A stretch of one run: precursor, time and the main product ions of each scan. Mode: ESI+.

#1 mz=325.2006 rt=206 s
"m/e","Abundance (%)"
"105.070","22"
"107.086","41"
"109.065","39"
"109.101","26"
"111.081","24"
"119.086","28"
"121.065","30"
"121.101","22"
"123.081","47"
"125.096","43"
"127.075","19"
"127.112","21"
"131.085","16"
"133.101","28"
"135.080","33"
"137.096","39"
"139.075","26"
"145.101","21"
"147.117","18"
"149.096","34"
"151.075","24"
"151.112","23"
"153.091","27"
"155.107","19"
"161.096","19"
"163.075","16"
"163.111","33"
"165.091","28"
"179.106","16"
"191.106","20"
"193.122","24"
"261.185","25"
"271.169","31"
"289.179","80"
"307.189","44"
"325.198","100"

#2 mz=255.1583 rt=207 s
"m/e","Abundance (%)"
"105.070","8"
"107.086","22"
"109.065","12"
"109.102","15"
"111.081","13"
"116.966","7"
"119.086","12"
"121.101","17"
"123.080","19"
"125.096","11"
"127.075","9"
"133.101","20"
"135.080","9"
"135.117","10"
"137.096","11"
"139.075","11"
"141.091","32"
"149.096","13"
"149.132","9"
"151.075","13"
"151.112","12"
"153.091","10"
"159.117","8"
"163.111","8"
"165.127","14"
"169.086","100"
"173.133","10"
"177.127","8"
"191.059","8"
"191.107","7"
"191.143","15"
"195.101","10"
"209.153","17"
"219.138","16"
"237.112","10"
"237.148","19"

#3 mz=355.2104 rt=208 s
"m/e","Abundance (%)"
"105.070","36"
"107.086","60"
"109.065","61"
"109.101","34"
"111.080","44"
"113.060","26"
"119.086","35"
"121.102","29"
"123.080","67"
"125.060","38"
"125.096","76"
"127.075","27"
"127.112","59"
"131.085","26"
"133.101","31"
"135.081","32"
"137.096","37"
"139.075","43"
"145.101","31"
"149.096","48"
"151.075","26"
"151.112","25"
"153.091","57"
"155.106","44"
"161.096","24"
"163.039","43"
"163.111","35"
"165.091","35"
"167.070","45"
"167.106","49"
"169.086","30"
"179.106","27"
"191.106","25"
"209.117","25"
"319.190","36"
"355.209","100"

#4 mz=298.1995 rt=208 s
"m/e","Abundance (%)"
"107.085","4"
"109.065","19"
"109.101","13"
"110.069","3"
"111.081","4"
"119.086","5"
"121.101","4"
"123.081","4"
"124.084","4"
"125.059","4"
"125.096","4"
"126.091","28"
"127.075","37"
"134.068","3"
"137.096","3"
"141.091","5"
"153.091","9"
"154.095","3"
"154.122","15"
"172.133","20"
"181.086","4"
"194.127","7"
"212.165","3"
"222.149","10"
"236.164","5"
"238.094","7"
"238.180","9"
"240.159","4"
"252.160","9"
"262.152","4"
"262.186","18"
"263.164","5"
"280.158","8"
"280.190","66"
"289.154","4"
"298.201","100"

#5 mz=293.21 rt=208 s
"m/e","Abundance (%)"
"105.070","60"
"107.086","82"
"109.065","36"
"109.101","61"
"119.086","72"
"121.101","56"
"123.080","91"
"125.060","83"
"125.096","65"
"127.112","80"
"131.085","48"
"133.101","59"
"135.080","45"
"135.117","41"
"137.096","51"
"145.101","50"
"147.117","57"
"149.096","91"
"151.075","32"
"151.112","73"
"153.091","59"
"155.106","36"
"159.117","46"
"161.096","29"
"163.112","61"
"165.091","36"
"165.127","37"
"171.116","30"
"173.132","32"
"177.127","33"
"189.127","49"
"207.102","31"
"257.189","38"
"275.163","62"
"275.201","100"
"293.210","52"

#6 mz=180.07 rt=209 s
"m/e","Abundance (%)"
"105.034","100"
"106.037","5"
"115.007","7"
"133.017","23"
"151.028","7"
"173.048","3"

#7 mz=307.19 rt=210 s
"m/e","Abundance (%)"
"107.086","5"
"109.065","4"
"109.101","3"
"111.080","3"
"119.086","4"
"121.065","4"
"121.101","3"
"123.080","5"
"125.096","4"
"127.112","3"
"131.085","3"
"133.101","3"
"135.080","5"
"137.096","5"
"139.075","3"
"145.101","4"
"147.080","3"
"149.096","5"
"151.074","4"
"151.112","3"
"153.091","3"
"161.096","4"
"163.075","3"
"163.111","7"
"165.091","4"
"173.096","3"
"177.091","3"
"179.106","3"
"191.106","4"
"205.121","3"
"243.174","3"
"261.185","3"
"263.161","3"
"271.168","5"
"289.179","12"
"307.187","100"

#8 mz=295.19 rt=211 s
"m/e","Abundance (%)"
"105.070","10"
"107.086","20"
"109.065","14"
"109.101","12"
"111.081","9"
"119.086","13"
"121.065","10"
"121.101","24"
"123.080","17"
"125.060","32"
"125.096","15"
"127.112","26"
"133.101","13"
"135.080","9"
"135.117","15"
"137.096","9"
"145.101","12"
"147.117","11"
"149.096","11"
"149.132","10"
"151.112","13"
"153.091","9"
"155.106","11"
"161.096","9"
"163.111","24"
"165.127","8"
"167.107","12"
"173.096","13"
"179.107","10"
"181.122","20"
"191.106","25"
"209.117","100"
"259.169","12"
"277.180","16"
"277.219","8"
"295.188","9"

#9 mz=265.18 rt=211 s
"m/e","Abundance (%)"
"105.070","7"
"107.086","11"
"109.065","14"
"109.101","8"
"111.080","5"
"119.086","9"
"121.065","6"
"121.101","8"
"123.080","10"
"127.112","100"
"131.085","5"
"133.101","13"
"135.080","8"
"135.117","7"
"137.060","6"
"137.096","8"
"145.064","5"
"145.101","8"
"149.060","5"
"149.096","9"
"151.112","9"
"155.106","27"
"159.116","9"
"161.096","14"
"163.112","6"
"173.059","7"
"179.107","9"
"187.112","6"
"187.147","5"
"189.091","5"
"205.086","6"
"205.122","8"
"229.158","5"
"247.133","7"
"247.169","11"
"265.178","15"

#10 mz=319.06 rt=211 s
"m/e","Abundance (%)"
"105.034","12"
"202.981","3"
"220.992","19"
"243.013","17"
"261.023","100"
"301.055","3"

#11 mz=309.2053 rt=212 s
"m/e","Abundance (%)"
"105.070","7"
"107.086","13"
"109.065","16"
"109.101","11"
"111.081","6"
"119.086","11"
"121.101","13"
"123.080","19"
"125.096","14"
"127.075","9"
"127.112","22"
"131.086","6"
"133.101","11"
"135.080","9"
"137.096","10"
"145.101","12"
"147.080","7"
"147.117","7"
"149.096","10"
"151.112","9"
"153.091","8"
"155.106","9"
"159.117","7"
"163.111","24"
"165.091","8"
"175.112","8"
"181.122","6"
"187.112","12"
"193.122","14"
"205.122","64"
"209.152","6"
"223.132","28"
"251.106","6"
"273.184","16"
"291.195","45"
"309.202","100"

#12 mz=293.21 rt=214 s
"m/e","Abundance (%)"
"105.070","32"
"107.086","52"
"109.065","26"
"109.101","25"
"111.080","13"
"119.086","41"
"121.101","29"
"123.081","31"
"123.117","11"
"125.060","12"
"125.096","29"
"127.112","15"
"131.086","20"
"133.101","41"
"135.080","18"
"135.117","25"
"137.096","26"
"145.101","35"
"147.117","34"
"149.096","46"
"149.132","12"
"151.112","30"
"159.117","26"
"163.111","31"
"165.091","22"
"171.116","14"
"173.132","15"
"175.112","11"
"177.127","18"
"183.101","16"
"229.195","12"
"239.179","15"
"257.189","22"
"275.164","15"
"275.200","100"
"293.210","32"

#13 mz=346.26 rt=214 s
"m/e","Abundance (%)"
"105.034","12"
"105.070","24"
"107.086","60"
"109.101","44"
"111.081","14"
"117.070","12"
"119.086","29"
"121.101","25"
"123.081","37"
"123.117","16"
"125.096","45"
"131.086","24"
"133.101","51"
"135.080","13"
"135.117","24"
"137.096","15"
"145.101","20"
"147.117","30"
"149.096","44"
"149.132","62"
"151.111","15"
"153.091","17"
"155.106","43"
"159.117","37"
"163.112","17"
"173.117","50"
"177.127","26"
"189.112","22"
"195.138","74"
"209.118","14"
"218.124","34"
"229.195","12"
"257.189","19"
"260.027","15"
"275.200","100"
"293.207","15"

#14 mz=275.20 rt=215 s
"m/e","Abundance (%)"
"105.070","31"
"107.086","16"
"109.101","9"
"115.075","5"
"116.966","9"
"117.070","7"
"119.086","34"
"121.101","13"
"123.080","6"
"125.096","7"
"131.085","13"
"133.101","50"
"135.080","8"
"135.116","7"
"137.096","7"
"145.101","19"
"147.117","33"
"149.096","9"
"151.112","5"
"157.101","6"
"159.117","15"
"161.132","14"
"163.111","11"
"169.101","6"
"171.116","7"
"173.132","9"
"177.127","5"
"183.117","5"
"187.111","5"
"197.132","6"
"229.054","12"
"229.194","6"
"239.179","11"
"252.071","28"
"257.189","16"
"275.200","100"

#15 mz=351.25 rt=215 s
"m/e","Abundance (%)"
"101.060","68"
"105.070","60"
"107.086","94"
"109.065","49"
"109.101","57"
"111.081","94"
"119.086","75"
"121.101","73"
"123.080","53"
"125.096","100"
"133.101","78"
"135.080","43"
"135.117","57"
"145.101","47"
"147.117","96"
"149.096","70"
"149.132","48"
"151.112","55"
"161.132","66"
"163.111","52"
"165.091","48"
"165.127","56"
"167.106","55"
"171.116","63"
"183.101","94"
"189.127","69"
"195.101","53"
"205.122","46"
"209.117","73"
"233.153","49"
"259.205","57"
"275.163","44"
"277.216","74"
"293.174","54"
"315.195","59"
"333.204","83"

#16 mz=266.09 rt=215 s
"m/e","Abundance (%)"
"105.034","100"
"130.979","14"
"148.989","7"
"150.984","23"
"163.075","32"
"182.974","12"
"191.016","5"
"194.974","4"
"197.011","4"
"200.984","7"
"207.031","8"
"208.105","6"
"209.026","6"
"212.984","16"
"235.004","35"
"243.070","6"
"250.999","4"
"253.015","85"

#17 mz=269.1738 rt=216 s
"m/e","Abundance (%)"
"105.070","14"
"107.086","56"
"109.065","9"
"109.101","11"
"111.081","22"
"113.096","4"
"117.070","29"
"119.086","8"
"121.065","4"
"121.101","40"
"123.081","4"
"123.117","13"
"125.096","9"
"127.075","4"
"127.112","8"
"131.086","27"
"133.101","40"
"135.080","7"
"135.117","34"
"139.112","4"
"147.117","8"
"149.096","12"
"149.132","100"
"151.111","8"
"153.127","6"
"159.117","95"
"161.132","16"
"165.127","19"
"167.143","6"
"177.127","35"
"179.143","8"
"195.138","22"
"269.174","76"

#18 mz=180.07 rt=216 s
"m/e","Abundance (%)"
"105.034","100"
"106.037","3"
"112.991","5"
"115.007","5"
"131.001","5"
"133.017","11"
"151.028","4"
"173.048","12"

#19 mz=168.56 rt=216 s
"m/e","Abundance (%)"
"105.034","100"
"106.037","6"
"109.101","3"
"112.991","6"
"115.007","6"
"123.117","3"
"131.002","5"
"133.017","12"
"151.028","4"
"151.075","5"

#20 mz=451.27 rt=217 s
"m/e","Abundance (%)"
"109.063","1"
"123.079","1"
"165.090","2"
"225.108","1"
"235.093","2"
"249.145","1"
"251.125","4"
"291.156","1"
"309.166","3"
"335.182","37"
"349.198","3"
"375.215","2"
"377.194","6"
"393.225","13"
"433.259","5"
"451.268","100"

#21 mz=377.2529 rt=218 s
"m/e","Abundance (%)"
"105.034","11"
"107.086","34"
"109.065","6"
"109.102","8"
"111.081","5"
"119.086","7"
"121.101","8"
"123.081","8"
"125.096","100"
"127.076","5"
"127.112","11"
"133.101","7"
"135.080","5"
"135.117","5"
"137.096","5"
"143.107","26"
"145.070","6"
"145.101","6"
"147.117","8"
"149.096","10"
"155.106","7"
"159.117","5"
"163.111","7"
"165.091","5"
"173.132","5"
"189.128","6"
"197.012","13"
"197.083","25"
"199.132","10"
"209.116","6"
"217.143","80"
"258.101","21"
"267.195","5"
"277.075","9"
"295.085","23"
"359.244","32"

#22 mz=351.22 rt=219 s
"m/e","Abundance (%)"
"105.070","65"
"107.086","100"
"109.065","36"
"109.101","64"
"111.081","91"
"119.086","77"
"121.101","70"
"123.080","49"
"125.096","97"
"131.085","32"
"133.101","89"
"135.081","35"
"135.117","59"
"137.096","45"
"145.101","41"
"147.117","95"
"149.096","54"
"149.132","51"
"151.112","65"
"159.117","33"
"161.132","89"
"163.111","54"
"165.127","42"
"167.106","53"
"171.116","49"
"175.148","50"
"183.102","44"
"189.127","63"
"195.101","31"
"205.122","40"
"209.117","64"
"223.132","36"
"259.205","77"
"277.216","90"
"315.195","47"
"333.205","64"

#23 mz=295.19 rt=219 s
"m/e","Abundance (%)"
"105.070","17"
"107.086","32"
"109.065","17"
"109.101","21"
"111.081","16"
"119.086","23"
"121.101","32"
"123.080","27"
"125.060","41"
"125.096","28"
"127.075","21"
"127.112","40"
"131.086","14"
"133.101","26"
"135.080","13"
"135.117","18"
"137.096","14"
"145.101","18"
"147.117","19"
"149.096","18"
"151.112","21"
"153.091","19"
"155.106","18"
"159.117","14"
"163.112","26"
"165.127","13"
"167.106","19"
"173.132","13"
"175.111","17"
"181.122","18"
"191.106","29"
"209.117","100"
"259.169","19"
"277.180","20"
"277.216","26"
"295.188","14"

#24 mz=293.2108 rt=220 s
"m/e","Abundance (%)"
"105.070","38"
"107.086","68"
"109.065","26"
"109.101","35"
"111.081","20"
"119.086","55"
"121.101","34"
"123.080","41"
"125.060","35"
"125.096","46"
"127.112","24"
"131.086","33"
"133.101","44"
"135.080","23"
"135.117","23"
"137.096","36"
"145.101","36"
"147.117","40"
"149.096","63"
"151.112","60"
"153.091","21"
"159.117","33"
"161.096","31"
"163.112","48"
"165.091","28"
"165.127","29"
"173.132","20"
"177.127","32"
"183.101","26"
"187.112","16"
"189.127","19"
"223.133","18"
"257.190","29"
"275.164","25"
"275.200","100"
"293.211","85"

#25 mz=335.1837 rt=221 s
"m/e","Abundance (%)"
"105.070","4"
"107.086","10"
"109.065","7"
"109.101","5"
"111.081","6"
"119.086","6"
"121.065","5"
"121.101","6"
"123.080","9"
"125.060","4"
"125.096","9"
"133.101","6"
"135.080","7"
"137.096","5"
"145.101","7"
"147.117","6"
"149.096","7"
"151.075","4"
"151.112","7"
"153.091","4"
"155.070","5"
"159.117","6"
"161.096","4"
"163.111","5"
"165.091","4"
"167.106","4"
"177.090","5"
"179.107","5"
"189.127","4"
"195.100","4"
"275.164","4"
"299.164","4"
"299.200","5"
"317.173","6"
"317.211","7"
"335.182","100"

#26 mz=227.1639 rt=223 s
"m/e","Abundance (%)"
"107.086","55"
"109.065","13"
"109.101","100"
"111.081","19"
"119.085","10"
"121.101","33"
"123.080","38"
"123.117","13"
"125.060","15"
"125.096","88"
"127.075","11"
"127.112","22"
"131.086","13"
"133.101","19"
"135.080","17"
"135.117","11"
"139.112","8"
"145.101","16"
"149.096","8"
"149.132","55"
"151.112","42"
"153.055","17"
"153.091","12"
"163.111","12"
"167.070","9"
"167.143","81"
"171.102","13"
"173.132","16"
"181.122","15"
"181.178","8"
"185.153","12"
"189.112","41"
"191.106","16"
"191.143","17"
"209.117","17"
"209.153","35"

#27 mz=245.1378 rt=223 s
"m/e","Abundance (%)"
"107.086","24"
"109.101","9"
"111.081","5"
"121.101","4"
"125.096","100"
"135.080","8"
"143.106","5"
"149.132","10"
"153.091","7"
"167.143","20"
"171.101","18"
"181.101","5"
"181.178","6"
"185.152","3"
"189.112","68"
"199.110","3"
"227.126","9"
"227.183","14"
"245.137","38"

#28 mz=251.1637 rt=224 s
"m/e","Abundance (%)"
"105.070","17"
"107.086","25"
"109.065","43"
"109.101","19"
"111.081","10"
"119.086","18"
"121.065","17"
"121.101","17"
"123.081","25"
"125.060","9"
"125.096","15"
"127.076","10"
"127.112","11"
"131.085","13"
"133.101","20"
"135.080","16"
"135.117","9"
"137.096","10"
"145.101","17"
"147.116","14"
"149.096","12"
"151.112","9"
"153.091","9"
"159.116","12"
"163.111","11"
"165.127","17"
"173.132","11"
"175.112","13"
"187.148","13"
"191.107","10"
"191.143","15"
"205.159","14"
"215.142","13"
"233.118","9"
"233.153","36"
"251.163","100"

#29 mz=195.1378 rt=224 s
"m/e","Abundance (%)"
"105.034","3"
"105.070","18"
"107.049","7"
"107.086","60"
"109.065","9"
"109.101","13"
"111.081","15"
"117.070","31"
"119.086","12"
"121.065","16"
"121.101","29"
"123.117","11"
"125.060","6"
"125.096","3"
"131.085","35"
"133.101","84"
"135.080","15"
"135.117","100"
"137.096","7"
"139.075","3"
"149.096","11"
"149.132","74"
"151.111","14"
"153.091","5"
"153.127","5"
"159.117","64"
"167.143","7"
"177.093","5"
"177.127","54"
"177.163","7"
"195.138","98"

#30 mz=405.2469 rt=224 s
"m/e","Abundance (%)"
"107.086","21"
"125.096","100"
"135.080","8"
"143.107","14"
"153.091","12"
"171.101","29"
"189.112","90"
"199.132","5"
"217.143","48"
"227.127","43"
"245.138","47"
"295.191","3"
"369.227","14"
"387.238","20"

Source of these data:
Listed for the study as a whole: Homo sapiens, Felis catus
MS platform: qExactive
Sample: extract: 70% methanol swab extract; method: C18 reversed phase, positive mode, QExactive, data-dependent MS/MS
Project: Fermentation Festival Samples GNPS
Keywords: Fermentation
